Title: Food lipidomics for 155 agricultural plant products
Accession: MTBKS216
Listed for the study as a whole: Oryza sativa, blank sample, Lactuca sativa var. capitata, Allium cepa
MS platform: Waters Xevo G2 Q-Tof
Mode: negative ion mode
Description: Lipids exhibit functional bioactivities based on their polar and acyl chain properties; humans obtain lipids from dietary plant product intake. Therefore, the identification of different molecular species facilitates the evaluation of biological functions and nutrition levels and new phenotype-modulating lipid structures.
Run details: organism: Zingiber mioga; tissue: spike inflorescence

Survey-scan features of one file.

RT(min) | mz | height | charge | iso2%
5.77 | 1110.7441 | 4.6e2 | - | -
5.77 | 797.6044 | 3.8e2 | - | -
5.77 | 1053.7601 | 3.6e2 | - | -
5.78 | 670.4495 | 5.5e2 | - | -
5.78 | 981.7157 | 4.3e2 | - | -
5.79 | 948.7100 | 7.5e2 | - | -
5.79 | 424.4220 | 4.4e2 | - | -
5.79 | 1040.7601 | 4.4e2 | - | -
5.79 | 1332.9102 | 3.6e2 | - | -
5.79 | 1091.7128 | 6.1e2 | - | -
5.79 | 935.6975 | 5.8e2 | 1 | -
5.79 | 191.0190 | 2.8e2 | - | -
5.79 | 673.4843 | 7.3e2 | - | -
5.79 | 1010.7199 | 5.4e2 | - | -
5.79 | 959.7278 | 4.8e2 | - | -
5.79 | 899.6635 | 4.3e2 | - | -
5.79 | 955.7235 | 3.7e2 | - | -
5.80 | 947.7056 | 8.7e2 | - | -
5.80 | 861.6464 | 5.6e2 | - | -
5.80 | 1116.8466 | 5.5e2 | - | -
5.80 | 932.7063 | 5.2e2 | - | -
5.80 | 982.7304 | 4.0e2 | - | -
5.80 | 887.6464 | 4.0e2 | - | -
5.80 | 1044.7511 | 8.0e2 | - | -
5.80 | 1063.7051 | 7.0e2 | 1 | -
5.80 | 1051.7360 | 6.5e2 | - | -
5.80 | 1149.8165 | 4.6e2 | - | -
5.80 | 949.7145 | 4.2e2 | - | -
5.81 | 942.7245 | 9.8e2 | 1 | -
5.81 | 1075.7470 | 7.7e2 | - | -
5.81 | 1030.6975 | 6.8e2 | 1 | -
5.81 | 948.6922 | 6.6e2 | - | -
5.81 | 932.6916 | 6.0e2 | - | -
5.81 | 860.6342 | 5.5e2 | - | -
5.81 | 994.6967 | 4.9e2 | - | -
5.81 | 960.7229 | 4.2e2 | - | -
5.81 | 1000.7252 | 9.4e2 | - | -
5.81 | 1008.7274 | 9.0e2 | - | -
5.81 | 768.5902 | 5.2e2 | - | -
5.81 | 896.6917 | 2.9e2 | - | -
